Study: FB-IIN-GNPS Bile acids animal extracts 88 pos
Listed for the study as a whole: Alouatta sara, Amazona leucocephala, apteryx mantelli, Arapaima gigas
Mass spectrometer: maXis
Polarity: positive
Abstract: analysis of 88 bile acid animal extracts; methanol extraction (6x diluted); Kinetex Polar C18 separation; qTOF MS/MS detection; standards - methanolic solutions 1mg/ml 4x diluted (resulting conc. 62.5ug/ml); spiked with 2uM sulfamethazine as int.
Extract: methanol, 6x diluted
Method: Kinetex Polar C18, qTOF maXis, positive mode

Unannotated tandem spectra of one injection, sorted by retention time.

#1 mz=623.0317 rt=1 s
289.944:6 331.955:8 351.960:6 353.955:4 393.971:21 413.977:12 415.974:11 455.988:18 457.981:5 475.994:18 477.990:34 478.990:4 540.006:100 541.007:10 558.017:29 559.021:4 623.033:98

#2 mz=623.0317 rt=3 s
289.944:6 331.954:9 351.961:7 393.970:18 413.976:13 415.972:12 455.987:15 457.983:5 475.995:17 477.990:31 540.006:87 541.009:11 558.018:29 623.033:100

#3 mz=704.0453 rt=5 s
602.023:15 603.019:8 623.038:5 644.011:100 645.016:14 665.953:5

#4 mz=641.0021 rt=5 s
490.823:14 582.013:15 602.028:100 603.027:14 622.011:11 641.002:20

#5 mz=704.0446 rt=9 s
582.019:4 602.016:29 644.011:100 644.996:8

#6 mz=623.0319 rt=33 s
287.947:4 289.942:5 290.927:4 329.958:4 331.955:12 333.948:4 351.959:7 353.955:4 373.963:4 391.976:4 393.972:19 413.977:14 415.972:13 455.987:18 457.981:6 475.992:23 477.988:35 478.993:4 540.006:91 541.008:13 558.016:32 559.017:5 623.032:100

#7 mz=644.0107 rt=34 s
175.000:7 254.925:6 442.758:6 455.985:11 542.015:7 595.027:7 602.024:35 644.007:100

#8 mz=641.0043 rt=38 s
320.487:9 602.022:100 603.025:21 640.998:18

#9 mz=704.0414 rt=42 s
477.734:4 582.008:4 602.016:13 603.018:4 644.014:100 645.019:10 646.011:4 659.992:6 685.975:6

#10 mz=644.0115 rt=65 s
393.977:5 562.006:5 602.023:32 603.022:5 644.012:100

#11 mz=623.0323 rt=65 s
287.950:4 289.943:6 291.937:4 331.953:10 351.960:6 353.957:4 373.962:4 393.971:16 413.978:12 415.972:12 455.987:15 457.984:6 475.993:18 477.990:34 478.991:4 540.006:86 541.010:12 558.016:32 559.020:4 623.032:100

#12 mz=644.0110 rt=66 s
201.977:6 385.131:6 481.262:7 518.004:6 602.018:34 617.958:10 644.016:100

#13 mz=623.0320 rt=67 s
289.943:6 291.940:4 331.953:11 351.962:6 353.955:5 373.964:4 393.972:17 395.969:4 413.978:12 415.973:12 455.987:18 457.985:5 475.994:20 477.989:34 478.988:5 540.006:91 541.010:10 558.017:30 623.032:100

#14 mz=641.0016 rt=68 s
467.935:12 477.998:11 582.024:10 602.023:100 603.018:25 637.988:10

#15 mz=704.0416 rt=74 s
602.018:11 622.035:6 644.012:100 645.014:9 685.961:5

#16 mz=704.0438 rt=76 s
403.845:4 582.016:3 602.023:22 603.016:5 644.013:100 645.013:13 677.995:4

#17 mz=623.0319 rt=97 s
287.950:4 289.944:6 290.928:4 291.937:4 331.956:10 333.949:4 351.960:7 393.971:17 413.977:13 415.972:13 455.987:19 457.984:5 475.993:20 477.988:37 478.987:4 540.006:97 541.011:11 558.017:31 623.032:100

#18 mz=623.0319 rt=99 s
289.944:5 331.954:10 351.961:6 353.956:4 393.971:18 413.977:11 415.973:12 455.988:15 457.985:6 475.994:19 477.989:32 540.006:91 541.009:11 558.018:32 623.032:100

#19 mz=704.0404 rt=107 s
128.986:4 277.017:4 602.020:15 622.036:5 644.012:100 645.016:19

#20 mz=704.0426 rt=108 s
602.025:14 622.064:5 644.012:100 645.010:17 685.970:7

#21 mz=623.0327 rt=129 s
287.949:4 289.944:7 290.928:4 331.953:9 333.950:4 351.960:7 353.957:4 393.971:18 413.979:11 415.973:12 455.987:19 457.983:7 475.995:17 477.989:37 478.988:4 540.006:92 541.011:10 558.018:35 623.032:100

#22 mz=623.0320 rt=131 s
269.938:4 287.947:4 289.943:6 329.957:4 331.955:8 351.961:7 353.957:4 373.965:4 393.971:18 413.977:11 415.973:13 455.987:15 457.985:5 475.995:19 477.990:34 478.988:5 540.007:90 541.010:10 558.016:29 623.032:100

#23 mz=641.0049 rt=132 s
265.026:11 517.990:11 582.030:15 602.025:100 603.030:33

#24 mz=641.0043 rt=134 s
320.973:16 425.862:15 582.003:17 602.022:100 603.031:19 641.002:16

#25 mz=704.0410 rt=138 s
582.019:13 602.017:20 603.029:5 622.030:6 644.010:100 645.017:20

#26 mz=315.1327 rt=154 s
212.088:5 224.130:4 225.101:4 227.121:22 228.121:5 234.901:4 251.119:10 254.121:5 255.112:100 256.115:22 267.115:14 297.126:8 298.130:5 299.144:4 315.134:26

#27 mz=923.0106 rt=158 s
301.074:100 302.075:21 303.068:5 923.017:23

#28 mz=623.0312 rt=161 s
269.937:5 289.942:5 331.953:8 351.961:7 353.956:5 393.971:20 395.966:4 413.977:13 415.972:13 455.988:16 457.983:6 475.994:19 477.989:38 478.985:4 540.006:91 541.009:11 558.017:30 623.032:100

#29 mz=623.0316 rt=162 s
289.945:4 331.954:9 351.960:7 353.957:4 393.971:19 413.976:12 415.973:13 455.987:19 457.982:6 475.995:20 477.990:32 478.988:4 540.006:90 541.007:13 558.016:29 559.017:4 623.032:100

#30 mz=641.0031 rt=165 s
213.158:10 288.101:10 564.167:12 590.187:11 602.025:100 603.029:13 638.234:13 641.006:12

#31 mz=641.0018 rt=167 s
481.144:9 504.144:12 528.154:9 540.001:9 544.143:10 546.161:10 564.179:8 582.017:8 582.193:12 583.191:9 602.021:100 603.039:15 606.271:8

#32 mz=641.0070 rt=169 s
350.940:8 403.243:9 413.271:9 517.996:8 541.014:8 546.155:13 583.181:10 602.018:100 603.038:10

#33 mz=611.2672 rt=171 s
117.071:7 552.234:59 553.222:15 554.232:11 570.237:65 571.240:33 576.206:5 588.187:6 588.250:100 589.254:14 590.250:11

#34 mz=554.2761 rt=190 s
125.066:5 148.005:100 230.040:4 230.064:5 260.948:5 335.240:5 365.124:5 375.227:6 377.146:6 403.483:8 469.106:4 480.220:4 482.229:11 500.252:6 516.234:5 518.248:10 521.280:4 527.244:5 534.220:5

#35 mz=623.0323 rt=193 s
269.936:4 287.950:4 289.943:6 291.939:4 329.960:4 331.954:11 351.960:8 353.956:5 373.962:4 393.969:21 395.965:4 413.977:13 415.973:14 455.987:20 457.982:6 475.994:23 477.989:37 478.988:4 540.006:100 541.009:13 558.017:31 559.021:5 623.033:90

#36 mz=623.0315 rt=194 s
269.937:4 287.946:4 289.945:5 290.927:5 329.957:4 331.954:11 351.960:8 353.956:5 373.963:4 393.971:21 413.976:13 415.974:13 455.986:17 457.983:6 475.993:20 477.989:38 478.987:4 540.006:91 541.009:10 558.017:30 623.032:100

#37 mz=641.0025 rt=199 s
453.991:8 508.829:9 510.998:8 554.264:10 574.223:8 602.021:100 603.017:17

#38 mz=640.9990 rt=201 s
120.980:11 311.934:13 357.987:10 597.241:10 602.019:100 603.028:21

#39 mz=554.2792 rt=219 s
126.021:17 148.004:100 197.135:22 226.062:14 264.092:15 277.134:15 323.201:16 331.188:15 351.142:16 368.163:15 391.227:21 409.243:22 410.240:21 427.251:18 429.258:32 445.249:31 477.313:15 496.325:14 499.228:17 500.257:16 515.229:15 516.242:15 518.289:17 533.204:30 534.211:27 536.266:15 552.239:24

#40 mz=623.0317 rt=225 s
289.943:6 291.939:4 331.952:11 351.960:7 373.965:4 393.971:20 395.967:4 413.979:13 415.972:13 455.986:19 457.985:5 475.993:20 477.989:34 478.987:4 540.006:97 541.009:13 558.017:31 559.023:4 623.032:100
